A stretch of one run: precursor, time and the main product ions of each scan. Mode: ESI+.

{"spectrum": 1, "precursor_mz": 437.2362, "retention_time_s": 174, "peak_list": [[106.0004, 5], [112.0755, 6], [123.0410, 7], [131.0452, 7], [147.0426, 6], [151.0375, 9], [152.0681, 6], [155.0274, 6], [177.0723, 6], [181.0468, 7], [184.0552, 5], [191.0690, 7], [205.0195, 6], [237.0544, 6], [237.1034, 8], [249.0961, 6], [251.1242, 7], [275.1084, 5], [288.1319, 7], [338.1615, 6], [434.9854, 6], [437.2360, 100]]}

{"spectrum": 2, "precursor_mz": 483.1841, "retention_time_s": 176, "peak_list": [[137.0595, 23], [161.0596, 9], [165.0695, 9], [167.0801, 6], [178.0659, 9], [182.0716, 6], [185.0898, 7], [207.0995, 7], [215.1454, 6], [223.1096, 6], [225.1078, 9], [236.0943, 6], [251.1295, 10], [253.0807, 10], [265.1451, 10], [267.1521, 8], [268.1573, 11], [281.1387, 12], [283.1533, 24], [284.1660, 8], [481.2600, 18], [483.1834, 100]]}

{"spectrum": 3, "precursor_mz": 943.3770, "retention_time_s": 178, "peak_list": [[116.0295, 4], [142.8451, 4], [151.1254, 4], [175.0365, 4], [219.0229, 4], [219.0978, 4], [221.0493, 4], [249.1068, 4], [256.0757, 4], [263.0532, 6], [266.0806, 4], [271.0959, 4], [287.1369, 5], [300.1391, 4], [481.7361, 4], [483.1820, 100], [483.2524, 9], [484.1883, 25], [485.1994, 14], [515.1159, 4], [593.1821, 4], [605.2114, 9]]}

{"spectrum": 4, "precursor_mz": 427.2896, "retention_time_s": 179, "peak_list": [[104.1059, 12], [125.0024, 28], [128.1062, 17], [147.0854, 13], [155.0779, 18], [158.0751, 13], [166.0608, 31], [173.0898, 12], [173.8638, 12], [175.0817, 13], [177.0509, 18], [184.0744, 100], [185.1589, 16], [185.1760, 13], [186.0677, 15], [186.1694, 12], [189.0849, 12], [191.0055, 13], [206.0927, 15], [215.1366, 83], [407.2002, 19], [411.1877, 13]]}

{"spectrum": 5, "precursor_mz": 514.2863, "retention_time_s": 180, "peak_list": [[111.0441, 12], [123.0422, 12], [140.0410, 10], [142.0507, 11], [153.0541, 10], [159.0771, 35], [167.0694, 12], [181.0475, 43], [182.0479, 11], [196.0984, 11], [211.1460, 9], [213.0400, 10], [229.1546, 59], [230.1573, 14], [251.1291, 10], [257.1413, 9], [265.1016, 11], [265.1457, 9], [267.1572, 100], [268.1608, 29], [271.1161, 29], [325.0892, 10]]}

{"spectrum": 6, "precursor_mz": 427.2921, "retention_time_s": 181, "peak_list": [[118.0707, 14], [123.0402, 14], [142.0716, 15], [144.0671, 15], [151.0768, 17], [155.0759, 20], [158.0751, 27], [167.0706, 17], [181.0821, 19], [183.1435, 13], [184.0730, 40], [185.1667, 28], [189.1020, 12], [197.0692, 12], [201.0901, 15], [215.1384, 100], [216.1432, 17], [217.1496, 12], [233.1184, 18], [268.1578, 15], [283.1549, 17], [425.2073, 13]]}

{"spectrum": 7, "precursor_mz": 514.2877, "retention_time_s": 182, "peak_list": [[68.9126, 10], [123.0492, 9], [125.0602, 12], [153.0506, 13], [179.0307, 9], [181.0498, 52], [181.0772, 10], [182.0538, 12], [187.0700, 9], [199.0681, 12], [207.0996, 16], [229.1537, 25], [249.1024, 11], [251.0903, 10], [265.1044, 13], [265.1404, 13], [267.1565, 100], [268.1245, 10], [268.1560, 37], [271.1145, 21], [281.1356, 45], [283.1492, 24]]}

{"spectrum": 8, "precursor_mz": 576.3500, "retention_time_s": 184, "peak_list": [[110.0715, 63], [138.0595, 14], [145.0652, 15], [151.0373, 15], [167.0688, 100], [173.0612, 26], [178.1336, 31], [178.1599, 15], [181.0474, 47], [183.1475, 33], [211.1413, 25], [221.0822, 15], [223.1549, 49], [224.1609, 16], [233.0811, 20], [249.1175, 18], [251.1510, 37], [252.1529, 21], [307.1105, 14], [387.1451, 22], [417.1567, 34], [547.1268, 14]]}

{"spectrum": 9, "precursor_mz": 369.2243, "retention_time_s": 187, "peak_list": [[97.0665, 9], [119.0758, 9], [121.0542, 9], [145.0662, 9], [149.0959, 9], [195.0752, 11], [197.1246, 10], [216.0752, 9], [236.1047, 9], [240.0826, 9], [249.1417, 9], [253.1470, 9], [259.0467, 10], [269.2328, 10], [276.0589, 9], [281.1303, 10], [349.1683, 11], [349.1969, 32], [351.2209, 15], [367.1732, 16], [367.2098, 34], [369.2221, 100]]}

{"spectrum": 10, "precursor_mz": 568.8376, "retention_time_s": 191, "peak_list": [[129.0991, 7], [181.0519, 29], [213.0899, 14], [226.1174, 24], [230.1133, 100], [231.1154, 24], [265.1069, 8], [267.1565, 44], [268.1577, 11], [283.1489, 7], [307.1504, 30], [308.1516, 8], [309.1673, 9], [315.0818, 8], [323.1436, 30], [324.1478, 12], [325.1589, 22], [325.1966, 10], [329.1759, 8], [339.2041, 13], [468.2441, 12], [469.2480, 8]]}

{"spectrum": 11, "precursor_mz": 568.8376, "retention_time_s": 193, "peak_list": [[151.0311, 17], [159.1319, 15], [161.1323, 18], [181.0470, 57], [215.1292, 20], [225.0709, 21], [230.1119, 26], [235.0562, 15], [235.1141, 16], [249.1378, 15], [267.1557, 86], [268.1559, 31], [307.1475, 33], [323.1471, 24], [324.1503, 18], [325.0904, 17], [325.1631, 23], [325.1973, 100], [337.2513, 14], [409.1789, 15], [411.2049, 19], [468.2510, 23]]}

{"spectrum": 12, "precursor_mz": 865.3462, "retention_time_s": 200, "peak_list": [[167.0671, 4], [177.0429, 4], [177.0917, 4], [193.0901, 4], [217.0855, 6], [229.1535, 6], [284.1229, 4], [285.1323, 51], [286.1346, 9], [295.0786, 5], [361.2048, 4], [423.2370, 4], [427.6790, 4], [440.1437, 9], [441.1518, 13], [443.2601, 4], [461.1744, 4], [603.2024, 100], [604.2097, 35], [605.2143, 14], [606.2070, 4], [771.4448, 4]]}

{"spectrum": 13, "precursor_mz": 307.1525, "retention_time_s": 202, "peak_list": [[107.0842, 10], [139.0233, 10], [141.9221, 10], [143.0805, 9], [145.1051, 9], [146.0692, 9], [146.0860, 9], [151.1151, 12], [161.0542, 10], [165.0789, 11], [166.0793, 11], [179.0811, 12], [180.1444, 11], [183.0760, 9], [189.0759, 10], [210.0901, 12], [244.1732, 10], [246.0256, 10], [273.2185, 9], [289.1436, 22], [305.1366, 14], [307.1514, 100]]}

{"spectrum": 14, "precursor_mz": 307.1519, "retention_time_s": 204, "peak_list": [[98.9756, 11], [105.0712, 12], [111.0902, 12], [118.0689, 11], [119.0854, 11], [123.0511, 11], [130.0771, 12], [136.0475, 11], [141.0737, 12], [154.0730, 20], [159.0766, 12], [162.0658, 12], [162.1106, 11], [165.0663, 15], [169.0548, 11], [181.0457, 11], [202.0832, 17], [211.0806, 20], [246.7463, 10], [289.1395, 10], [305.1380, 23], [307.1516, 100]]}

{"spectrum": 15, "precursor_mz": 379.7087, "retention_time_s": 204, "peak_list": [[141.0997, 43], [171.1030, 74], [172.1066, 47], [185.1140, 37], [189.1251, 38], [199.1058, 50], [211.0914, 71], [212.1136, 33], [217.0818, 33], [217.1326, 100], [223.0926, 36], [227.1064, 36], [231.0672, 34], [245.1301, 61], [248.1419, 59], [249.1407, 33], [251.1229, 33], [265.1013, 61], [268.1636, 44], [323.1360, 43], [323.1891, 32], [363.1823, 39]]}

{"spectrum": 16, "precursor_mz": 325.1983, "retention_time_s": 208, "peak_list": [[62.0157, 8], [104.0642, 8], [105.0626, 8], [119.0822, 9], [141.0654, 9], [163.0984, 8], [167.0723, 8], [181.0509, 16], [183.0677, 10], [189.0783, 8], [193.0583, 8], [195.0528, 9], [217.1696, 10], [221.2028, 10], [233.0360, 9], [235.0590, 10], [252.7767, 9], [255.0137, 8], [290.1636, 8], [323.1414, 9], [323.1791, 24], [325.1964, 100]]}

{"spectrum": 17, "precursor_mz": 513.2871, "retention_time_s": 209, "peak_list": [[120.0803, 14], [126.0547, 8], [155.0656, 6], [171.1494, 28], [181.0485, 31], [181.0919, 6], [182.0521, 21], [183.0550, 12], [195.1136, 6], [199.0604, 9], [199.1431, 14], [217.1329, 8], [245.1129, 100], [246.1190, 8], [267.1579, 9], [342.1804, 20], [427.2703, 15], [455.2626, 31], [456.2700, 8], [472.2883, 11], [486.2684, 7], [511.1447, 7]]}

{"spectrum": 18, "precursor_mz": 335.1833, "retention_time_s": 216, "peak_list": [[105.0737, 14], [133.1041, 13], [147.9859, 10], [156.0821, 11], [169.9765, 11], [189.0265, 10], [191.0028, 11], [191.0935, 11], [195.0862, 12], [197.1060, 12], [199.0697, 10], [211.1475, 10], [221.0751, 11], [223.0641, 10], [235.0957, 10], [249.1103, 10], [277.2661, 10], [315.1032, 11], [316.1913, 10], [317.1740, 10], [333.1228, 10], [335.1829, 100]]}

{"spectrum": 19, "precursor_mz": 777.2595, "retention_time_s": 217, "peak_list": [[131.0853, 17], [163.0741, 17], [167.0723, 54], [181.0491, 100], [182.0524, 18], [207.0951, 17], [221.1122, 20], [235.0941, 17], [255.1425, 17], [289.1748, 21], [294.1426, 16], [326.0878, 22], [335.1794, 16], [339.1149, 16], [367.2139, 17], [391.2007, 18], [417.1551, 24], [435.1885, 19], [435.2249, 16], [449.2187, 17], [453.2858, 18], [467.2544, 18]]}

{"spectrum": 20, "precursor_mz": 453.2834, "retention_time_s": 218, "peak_list": [[107.0849, 6], [109.0574, 4], [109.0980, 4], [142.0785, 4], [143.0805, 7], [198.0975, 4], [200.0922, 4], [223.1289, 8], [245.1158, 6], [251.1247, 7], [252.1326, 4], [259.0533, 4], [277.1899, 4], [278.1809, 4], [359.0846, 4], [433.2603, 9], [435.2637, 9], [436.2767, 5], [450.2492, 4], [451.2288, 10], [451.2686, 39], [453.2826, 100]]}

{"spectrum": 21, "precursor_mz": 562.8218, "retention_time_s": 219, "peak_list": [[120.0809, 32], [171.1489, 100], [199.1064, 70], [199.1435, 54], [217.1329, 24], [227.1015, 56], [229.1176, 38], [233.1597, 27], [245.1282, 68], [292.1672, 27], [326.1694, 26], [342.1813, 73], [343.1810, 25], [344.1820, 87], [358.2121, 23], [391.2124, 28], [427.2659, 62], [454.2336, 22], [455.2647, 82], [456.2686, 34], [472.2960, 39], [555.3267, 22]]}

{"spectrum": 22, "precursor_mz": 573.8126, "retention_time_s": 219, "peak_list": [[171.1495, 26], [184.0725, 13], [199.1413, 8], [203.0341, 6], [235.0950, 7], [249.1461, 6], [284.1257, 6], [309.1645, 6], [351.2105, 6], [365.1326, 6], [365.1938, 6], [425.2139, 11], [425.7094, 8], [426.2180, 18], [426.7201, 8], [474.7428, 100], [475.2465, 38], [475.7439, 29], [476.2451, 15], [524.2827, 9], [571.2889, 7], [571.3454, 9]]}

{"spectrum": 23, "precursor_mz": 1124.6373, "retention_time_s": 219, "peak_list": [[120.0807, 19], [217.1332, 28], [245.1288, 28], [342.1801, 45], [344.1853, 25], [358.2120, 17], [427.2698, 14], [454.2302, 15], [455.2639, 52], [456.2674, 19], [472.2421, 15], [472.2878, 23], [486.2772, 15], [555.3266, 21], [583.3233, 57], [584.3232, 27], [682.3913, 15], [781.4634, 28], [782.4634, 23], [926.4980, 100], [927.5010, 51], [1124.6404, 53]]}

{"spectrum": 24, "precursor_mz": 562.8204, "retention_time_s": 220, "peak_list": [[118.0843, 38], [120.0789, 43], [126.0536, 34], [171.1494, 91], [195.1123, 50], [199.1070, 56], [199.1435, 44], [214.1379, 29], [217.1312, 57], [227.1017, 80], [228.1023, 27], [229.1151, 39], [245.1272, 48], [305.1360, 38], [326.1694, 41], [342.1801, 73], [344.1810, 87], [427.2682, 39], [455.2636, 100], [472.2922, 46], [486.2738, 41], [555.3303, 34]]}

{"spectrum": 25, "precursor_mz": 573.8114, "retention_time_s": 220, "peak_list": [[109.1046, 31], [167.1158, 30], [184.0729, 59], [185.0721, 34], [249.1664, 28], [267.1494, 34], [305.1370, 61], [321.1367, 30], [329.0952, 30], [345.1274, 36], [349.1677, 51], [349.2031, 31], [351.2045, 63], [363.1974, 28], [374.1258, 28], [426.2200, 30], [452.2480, 30], [474.7403, 100], [475.2436, 66], [475.7475, 38], [570.3425, 30], [571.3204, 33]]}

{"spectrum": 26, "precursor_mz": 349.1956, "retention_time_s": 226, "peak_list": [[95.0470, 14], [107.0470, 26], [107.0844, 14], [117.0406, 14], [128.9865, 14], [129.0768, 14], [144.0574, 27], [145.0999, 14], [146.0861, 13], [147.0633, 14], [149.0038, 14], [160.8171, 15], [172.0753, 16], [173.1019, 15], [183.1084, 17], [187.1505, 15], [188.1487, 15], [210.1017, 14], [217.9750, 16], [250.1128, 18], [333.2010, 24], [349.1994, 100]]}

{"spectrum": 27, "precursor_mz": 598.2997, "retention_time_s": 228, "peak_list": [[104.1082, 9], [125.0026, 14], [147.0782, 5], [165.0946, 6], [167.0707, 15], [168.0716, 6], [173.0600, 18], [179.0724, 7], [184.0733, 100], [185.0775, 5], [187.1091, 6], [191.0702, 7], [225.1194, 6], [229.0432, 5], [278.0952, 6], [339.1229, 6], [383.2090, 9], [437.2364, 6], [580.3574, 6], [595.3444, 13], [596.3523, 13], [598.2982, 15]]}

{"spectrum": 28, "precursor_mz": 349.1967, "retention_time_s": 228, "peak_list": [[93.0704, 17], [99.0471, 18], [105.0683, 24], [119.0835, 17], [124.0594, 19], [146.0719, 17], [153.0925, 36], [173.0631, 20], [181.0908, 17], [184.0948, 17], [207.1008, 17], [210.1078, 18], [213.1161, 18], [217.1117, 25], [243.0859, 22], [274.2355, 17], [279.8456, 22], [287.1274, 31], [333.1734, 20], [333.1965, 25], [347.1787, 18], [349.1997, 100]]}

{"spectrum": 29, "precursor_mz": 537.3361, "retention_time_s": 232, "peak_list": [[93.0549, 9], [123.0407, 13], [151.0402, 14], [151.0748, 10], [167.0689, 11], [179.0741, 13], [181.0839, 14], [183.0679, 9], [267.1525, 12], [295.1362, 10], [311.1190, 9], [317.1611, 14], [325.0999, 10], [335.1783, 9], [336.1812, 12], [349.6924, 9], [479.2663, 16], [489.1357, 9], [519.3167, 14], [535.2883, 42], [535.3207, 47], [537.3358, 100]]}

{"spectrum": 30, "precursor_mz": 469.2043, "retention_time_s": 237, "peak_list": [[74.0496, 19], [105.0691, 15], [120.0915, 16], [121.0653, 15], [130.0728, 16], [177.0645, 17], [191.0695, 25], [219.1938, 15], [225.0655, 24], [238.1120, 16], [240.0860, 15], [241.1100, 17], [251.1243, 40], [259.1975, 16], [295.1548, 15], [319.0874, 16], [351.1764, 16], [391.2104, 21], [449.2485, 19], [467.2205, 23], [467.2666, 48], [469.2073, 100]]}

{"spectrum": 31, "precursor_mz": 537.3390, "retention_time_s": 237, "peak_list": [[115.0584, 6], [119.0878, 8], [121.0637, 8], [149.1204, 6], [167.0641, 7], [181.0518, 7], [207.1134, 7], [214.0895, 7], [229.1243, 8], [249.1400, 6], [264.0768, 8], [293.1301, 6], [307.1482, 7], [308.1046, 7], [313.1302, 8], [363.1796, 8], [365.1916, 9], [419.2067, 9], [521.3364, 6], [534.2972, 10], [535.3198, 60], [537.3381, 100]]}

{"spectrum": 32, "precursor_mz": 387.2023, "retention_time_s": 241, "peak_list": [[107.0883, 100], [119.0467, 51], [119.0814, 57], [121.0631, 89], [121.8981, 61], [123.0478, 55], [137.0620, 91], [138.0668, 79], [142.0809, 54], [165.1260, 76], [167.0728, 86], [174.0871, 61], [175.1697, 55], [177.0688, 76], [179.0785, 74], [207.1372, 79], [210.0643, 58], [217.0684, 57], [227.1277, 73], [235.0808, 54], [255.1380, 58], [325.1113, 58]]}

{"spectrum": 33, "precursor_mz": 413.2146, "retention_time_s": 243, "peak_list": [[101.0998, 15], [115.0804, 15], [123.0499, 16], [143.0854, 14], [144.1003, 14], [145.0160, 14], [148.0440, 25], [149.0994, 14], [153.0519, 15], [158.0751, 14], [164.1113, 15], [167.0736, 19], [175.1113, 14], [185.0832, 14], [191.1073, 24], [203.0397, 14], [211.1405, 15], [237.1614, 14], [243.1774, 14], [277.1264, 14], [411.2052, 17], [413.2116, 100]]}

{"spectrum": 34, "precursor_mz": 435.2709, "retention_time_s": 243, "peak_list": [[125.0422, 4], [139.0396, 4], [173.0207, 4], [181.0467, 8], [205.1369, 4], [221.0859, 4], [227.1275, 6], [251.1582, 10], [251.8641, 5], [318.2010, 4], [321.1730, 4], [335.1853, 11], [335.2284, 5], [357.2065, 4], [377.2278, 6], [415.1844, 4], [417.2625, 15], [418.2751, 4], [419.2686, 5], [433.2234, 12], [433.2517, 13], [435.2719, 100]]}

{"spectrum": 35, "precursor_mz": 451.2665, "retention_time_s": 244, "peak_list": [[109.0653, 8], [165.0532, 8], [177.1278, 9], [198.0611, 9], [213.0518, 7], [235.0958, 7], [309.1627, 7], [318.1761, 6], [333.1998, 13], [335.1822, 96], [336.1858, 26], [351.2626, 7], [375.2129, 15], [377.1983, 16], [378.1936, 16], [388.2438, 7], [393.2194, 12], [407.2407, 7], [433.2519, 20], [434.2587, 9], [449.2505, 57], [451.2657, 100]]}

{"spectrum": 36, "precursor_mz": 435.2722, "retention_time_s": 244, "peak_list": [[153.0603, 6], [157.1033, 4], [159.1158, 4], [167.0690, 4], [203.1417, 4], [221.0876, 5], [231.0975, 5], [233.1121, 4], [251.1249, 6], [291.1993, 5], [319.1524, 6], [335.1792, 9], [335.2266, 5], [375.2128, 5], [377.1906, 4], [378.2110, 4], [417.2555, 9], [418.2665, 4], [419.1931, 4], [419.2768, 7], [433.2527, 9], [435.2705, 100]]}

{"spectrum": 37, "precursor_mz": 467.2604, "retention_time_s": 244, "peak_list": [[67.0776, 18], [123.0454, 16], [168.8326, 16], [178.1481, 17], [191.0991, 23], [223.0930, 23], [233.1122, 43], [250.1251, 16], [251.1250, 100], [252.1292, 38], [261.1089, 19], [265.1376, 18], [291.1591, 17], [307.1423, 31], [309.1557, 23], [338.7686, 16], [345.9542, 16], [351.1973, 18], [365.1841, 20], [465.2585, 80], [465.2786, 33], [467.2614, 47]]}

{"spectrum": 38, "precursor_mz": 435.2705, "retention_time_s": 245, "peak_list": [[99.0409, 3], [103.0605, 3], [119.0833, 3], [123.0482, 3], [143.0494, 3], [149.1007, 3], [185.2237, 3], [247.0931, 3], [251.1238, 7], [266.0836, 4], [306.9811, 3], [317.2104, 3], [335.1835, 16], [336.1809, 7], [345.7691, 3], [377.2307, 5], [417.2578, 11], [418.2586, 4], [419.2668, 4], [433.2176, 8], [433.2495, 13], [435.2682, 100]]}

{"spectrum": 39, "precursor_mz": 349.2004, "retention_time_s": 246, "peak_list": [[95.0469, 10], [123.0854, 6], [127.1186, 7], [131.0837, 6], [137.0560, 6], [143.0827, 6], [156.0912, 6], [169.0418, 6], [175.0668, 11], [179.0995, 6], [195.0917, 7], [211.1577, 6], [215.1436, 6], [220.0894, 7], [261.0498, 7], [263.1561, 6], [325.1757, 6], [331.1839, 10], [333.1797, 7], [333.2082, 6], [347.1400, 8], [349.1973, 100]]}

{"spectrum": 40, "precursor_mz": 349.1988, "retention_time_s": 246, "peak_list": [[71.9024, 5], [97.0665, 4], [105.0668, 5], [109.0641, 5], [130.0817, 5], [133.0629, 5], [133.0995, 5], [138.0496, 5], [142.0842, 5], [145.1166, 4], [153.0939, 8], [163.1453, 5], [167.0723, 5], [177.1323, 5], [183.0975, 6], [247.2295, 6], [251.1188, 6], [253.1565, 5], [262.1187, 4], [264.2348, 4], [347.1858, 7], [349.1978, 100]]}

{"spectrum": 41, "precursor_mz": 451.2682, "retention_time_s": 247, "peak_list": [[107.0491, 7], [151.0723, 7], [159.1224, 10], [165.0878, 8], [251.1247, 21], [293.1762, 8], [306.1858, 9], [309.1660, 14], [333.1697, 8], [335.1834, 80], [336.1849, 20], [352.1785, 7], [375.2080, 7], [377.1908, 9], [391.2101, 8], [393.2253, 7], [394.2268, 13], [433.2581, 22], [434.2608, 12], [448.2369, 9], [449.2519, 19], [451.2651, 100]]}

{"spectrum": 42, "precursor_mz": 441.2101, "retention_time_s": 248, "peak_list": [[109.0665, 9], [119.0888, 9], [125.0938, 17], [145.1117, 9], [151.0422, 9], [151.1067, 17], [155.0817, 13], [172.0913, 19], [197.0765, 14], [203.1444, 10], [211.0929, 20], [213.8593, 9], [234.0632, 9], [241.1559, 9], [245.1388, 11], [261.1098, 22], [267.1207, 36], [311.1482, 10], [349.2350, 10], [439.2324, 11], [439.2649, 9], [441.2068, 100]]}

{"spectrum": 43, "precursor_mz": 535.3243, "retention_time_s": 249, "peak_list": [[105.0708, 10], [123.0476, 9], [137.0596, 11], [157.0629, 10], [167.0688, 8], [207.0847, 8], [249.1479, 8], [252.1260, 8], [261.1086, 17], [285.0992, 8], [294.1676, 8], [295.1062, 7], [349.2000, 9], [351.1588, 9], [475.2553, 13], [491.2971, 8], [505.2762, 7], [517.2742, 9], [517.3091, 15], [519.3203, 9], [533.2975, 38], [535.3228, 100]]}

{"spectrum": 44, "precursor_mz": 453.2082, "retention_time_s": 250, "peak_list": [[95.0857, 9], [103.0242, 10], [107.0834, 14], [141.0823, 9], [163.0497, 10], [165.9716, 10], [171.1009, 20], [203.1076, 12], [209.0763, 32], [235.0899, 14], [251.1246, 20], [265.1082, 21], [267.1159, 20], [291.1519, 12], [292.1551, 11], [309.1667, 16], [433.2564, 31], [434.2573, 17], [445.4947, 10], [450.2459, 11], [451.2642, 100], [453.2090, 44]]}

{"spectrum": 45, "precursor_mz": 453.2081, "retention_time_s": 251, "peak_list": [[51.9775, 6], [97.0708, 7], [113.9993, 6], [125.0066, 7], [133.1127, 6], [171.1087, 7], [209.0765, 6], [221.1616, 6], [251.1255, 8], [252.1282, 8], [261.1131, 11], [265.1078, 8], [267.1163, 10], [289.0945, 7], [335.1841, 9], [337.2088, 6], [393.2274, 7], [433.2484, 14], [435.2715, 7], [450.2660, 7], [451.2697, 54], [453.2108, 100]]}

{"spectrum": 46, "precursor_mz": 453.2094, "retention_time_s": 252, "peak_list": [[87.9775, 6], [109.0624, 6], [111.0839, 6], [131.0519, 6], [133.1041, 6], [135.1191, 6], [149.0892, 11], [163.0894, 6], [177.1013, 7], [192.9673, 6], [193.0917, 10], [235.0872, 6], [249.1637, 6], [256.1265, 6], [335.1839, 10], [341.1590, 7], [369.1927, 9], [380.2398, 7], [433.2529, 22], [450.2470, 6], [451.2646, 67], [453.2088, 100]]}

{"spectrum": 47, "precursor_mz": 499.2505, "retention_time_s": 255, "peak_list": [[69.9730, 12], [120.0347, 12], [131.0793, 18], [145.0998, 13], [163.0752, 11], [167.0842, 15], [178.0765, 11], [221.1158, 18], [225.1510, 13], [261.1085, 100], [262.1088, 14], [263.1554, 12], [265.1479, 13], [280.1644, 12], [314.1512, 11], [327.1558, 14], [372.0884, 12], [437.2515, 11], [438.2581, 16], [497.2338, 44], [497.3190, 13], [499.2492, 52]]}

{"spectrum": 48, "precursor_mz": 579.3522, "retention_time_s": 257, "peak_list": [[122.0584, 10], [151.0717, 15], [184.0747, 9], [191.0744, 9], [227.1426, 11], [251.1227, 13], [267.1598, 10], [321.1678, 12], [337.1976, 17], [351.2039, 9], [377.2164, 9], [435.2577, 11], [465.2885, 12], [521.3057, 12], [522.3070, 10], [523.2853, 9], [533.3353, 9], [559.3300, 10], [561.3337, 16], [576.3351, 13], [577.3315, 63], [579.3463, 100]]}

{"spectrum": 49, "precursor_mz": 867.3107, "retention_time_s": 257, "peak_list": [[117.0741, 35], [123.0422, 27], [137.0584, 24], [149.0596, 23], [167.0715, 43], [169.0852, 30], [173.0612, 42], [181.0498, 100], [181.0896, 24], [191.0700, 39], [191.1117, 23], [211.0752, 25], [225.0763, 23], [336.1970, 24], [357.1287, 31], [385.1339, 75], [386.1437, 26], [417.1479, 35], [437.2199, 25], [483.2917, 24], [641.2242, 53], [642.2225, 23]]}

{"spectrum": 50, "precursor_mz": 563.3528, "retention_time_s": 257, "peak_list": [[109.0662, 15], [135.0429, 12], [137.0626, 11], [149.0945, 13], [181.0850, 13], [191.1073, 25], [198.1069, 11], [207.1330, 14], [217.1875, 11], [221.1154, 12], [323.1781, 17], [328.1190, 11], [337.1999, 17], [355.1989, 12], [364.2161, 12], [391.2061, 13], [434.2184, 13], [447.2753, 12], [546.2810, 10], [546.3633, 11], [561.3273, 23], [563.3549, 100]]}

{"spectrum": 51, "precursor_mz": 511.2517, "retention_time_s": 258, "peak_list": [[111.0484, 18], [118.0776, 16], [135.0836, 22], [145.0989, 27], [161.0961, 22], [165.0941, 18], [165.1228, 16], [185.0983, 21], [215.1409, 17], [231.0661, 22], [235.1312, 20], [267.1547, 20], [293.1406, 22], [301.1744, 16], [324.1974, 19], [326.6797, 17], [443.0346, 16], [495.2303, 16], [509.2437, 16], [509.2762, 24], [509.3094, 39], [511.2561, 100]]}

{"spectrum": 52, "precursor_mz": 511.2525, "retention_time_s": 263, "peak_list": [[91.0562, 8], [105.0696, 12], [109.0625, 11], [119.0879, 12], [145.0984, 8], [157.1029, 14], [161.0984, 14], [227.0607, 14], [236.1380, 9], [249.0966, 8], [267.1216, 38], [267.1553, 12], [269.1341, 9], [277.1777, 9], [313.1794, 8], [323.1452, 21], [324.1559, 18], [325.1670, 8], [509.2242, 10], [509.2697, 13], [509.3161, 38], [511.2520, 100]]}

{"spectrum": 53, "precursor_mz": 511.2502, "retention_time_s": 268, "peak_list": [[89.1247, 12], [99.0430, 15], [107.0918, 13], [119.0853, 14], [123.0799, 12], [135.0791, 17], [151.0730, 19], [163.1073, 16], [184.0697, 15], [187.0797, 13], [199.1541, 13], [204.0669, 12], [221.1047, 12], [283.1167, 12], [319.1884, 16], [323.1587, 14], [334.2275, 12], [352.4050, 13], [509.2208, 16], [509.2763, 25], [509.3197, 40], [511.2519, 100]]}

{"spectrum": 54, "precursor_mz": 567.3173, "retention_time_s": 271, "peak_list": [[111.0379, 5], [125.0979, 5], [129.0623, 5], [133.0996, 6], [145.0999, 5], [177.0512, 6], [177.0835, 6], [223.0928, 6], [233.1103, 6], [251.1251, 12], [290.2084, 6], [293.1324, 11], [335.1795, 8], [351.1613, 5], [351.1870, 6], [365.2293, 5], [425.2733, 6], [449.2827, 12], [450.2846, 6], [564.3640, 13], [565.3676, 100], [567.3139, 7]]}

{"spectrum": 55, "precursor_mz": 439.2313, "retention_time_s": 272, "peak_list": [[119.0887, 16], [127.0804, 15], [128.0551, 15], [134.1130, 14], [137.1350, 15], [147.0390, 18], [147.0787, 21], [155.1658, 17], [162.1054, 17], [168.1122, 17], [182.0093, 17], [209.1120, 18], [211.0910, 19], [229.0733, 16], [259.1136, 17], [297.1557, 16], [380.2781, 16], [419.2752, 26], [421.2674, 19], [436.2756, 100], [437.2712, 52], [439.2361, 53]]}

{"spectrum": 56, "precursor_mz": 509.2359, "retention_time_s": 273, "peak_list": [[107.0821, 22], [121.1003, 20], [137.0967, 14], [171.1178, 14], [173.1411, 14], [184.0697, 26], [190.1383, 17], [203.1900, 13], [229.0564, 13], [241.1407, 13], [246.1316, 15], [250.1505, 15], [283.1513, 13], [433.2622, 13], [435.2695, 20], [437.2925, 14], [449.3269, 14], [479.2908, 14], [489.2882, 15], [507.2643, 21], [507.3063, 34], [509.2343, 100]]}

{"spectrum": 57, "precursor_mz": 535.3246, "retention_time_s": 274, "peak_list": [[131.0850, 14], [205.0896, 11], [249.1445, 12], [251.1258, 10], [279.1568, 11], [307.1558, 19], [307.1852, 11], [319.1469, 11], [333.2061, 20], [335.1811, 17], [337.2164, 12], [349.2081, 12], [377.1924, 13], [419.2351, 66], [420.2434, 39], [433.2520, 12], [461.2432, 12], [477.2861, 35], [517.3073, 15], [518.3134, 12], [533.3078, 71], [535.3195, 100]]}

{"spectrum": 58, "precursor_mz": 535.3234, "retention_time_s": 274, "peak_list": [[161.1304, 12], [165.0863, 27], [167.0675, 14], [184.0725, 23], [191.1052, 24], [193.1216, 15], [250.1505, 11], [293.1360, 11], [309.1637, 10], [335.1847, 32], [377.1826, 10], [393.2148, 17], [417.1870, 11], [419.2403, 70], [420.2410, 16], [433.2503, 19], [461.2463, 16], [477.2808, 54], [478.2764, 24], [515.2932, 14], [533.3060, 100], [535.3229, 91]]}

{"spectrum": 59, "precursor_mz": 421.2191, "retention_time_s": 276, "peak_list": [[95.0508, 16], [107.0512, 13], [129.9548, 12], [131.0451, 14], [133.1032, 13], [141.0776, 12], [145.1055, 12], [154.9629, 14], [162.0727, 12], [175.0827, 13], [188.1173, 18], [196.9879, 12], [233.1127, 59], [241.0789, 14], [256.1202, 12], [263.1208, 12], [277.1470, 19], [303.1609, 13], [357.1953, 12], [403.2338, 18], [418.2272, 17], [419.2439, 100]]}

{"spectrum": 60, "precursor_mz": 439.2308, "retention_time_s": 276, "peak_list": [[95.0797, 14], [168.1383, 14], [173.0783, 14], [177.0564, 14], [181.1198, 14], [183.0751, 14], [197.0940, 14], [200.0839, 13], [211.0654, 16], [211.0873, 15], [219.0993, 18], [231.1863, 14], [235.1294, 14], [240.1073, 14], [245.1450, 15], [264.1573, 13], [363.7342, 14], [381.1672, 14], [436.2748, 100], [437.2248, 21], [437.2802, 30], [439.2302, 64]]}

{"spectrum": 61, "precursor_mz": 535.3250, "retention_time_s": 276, "peak_list": [[104.1057, 15], [123.0408, 10], [124.9958, 13], [133.1055, 11], [149.1023, 11], [184.0727, 100], [191.0661, 10], [251.1231, 13], [277.1834, 11], [319.1459, 10], [335.1863, 32], [335.2421, 14], [336.1863, 14], [351.2020, 12], [378.2002, 11], [417.2528, 13], [419.2378, 37], [420.2430, 18], [461.2537, 11], [477.2783, 14], [533.3064, 61], [535.3258, 79]]}

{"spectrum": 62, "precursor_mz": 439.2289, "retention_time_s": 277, "peak_list": [[69.0413, 14], [131.0828, 15], [133.0605, 13], [135.0543, 13], [135.0751, 14], [157.0791, 14], [158.1075, 13], [165.0889, 13], [169.0936, 18], [184.0727, 16], [211.1003, 13], [212.0950, 21], [223.0789, 14], [245.1902, 14], [328.3097, 15], [339.1638, 15], [377.2754, 14], [383.1924, 13], [399.7592, 20], [436.2711, 21], [437.2735, 29], [439.2290, 100]]}

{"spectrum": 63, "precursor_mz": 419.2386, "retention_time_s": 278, "peak_list": [[107.0872, 8], [115.0513, 6], [121.1029, 6], [126.0984, 7], [141.0870, 10], [149.0959, 10], [171.1061, 12], [205.1703, 7], [215.9465, 9], [217.0877, 7], [227.1245, 18], [246.1407, 11], [279.0869, 9], [303.1919, 7], [312.1417, 7], [360.4194, 7], [361.2542, 7], [390.4667, 8], [417.2122, 13], [417.2403, 7], [417.2667, 23], [419.2417, 100]]}

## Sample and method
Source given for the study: Homo sapiens
Acquired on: maXis
Preparation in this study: Swabs of laptop surface extracted and analysed by LC-MS/MS on a Bruker maXis instrument.
Study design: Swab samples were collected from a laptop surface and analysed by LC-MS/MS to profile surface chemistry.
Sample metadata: material: laptop surface swab; setting: laptop surface
Data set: laptop v3
Accession: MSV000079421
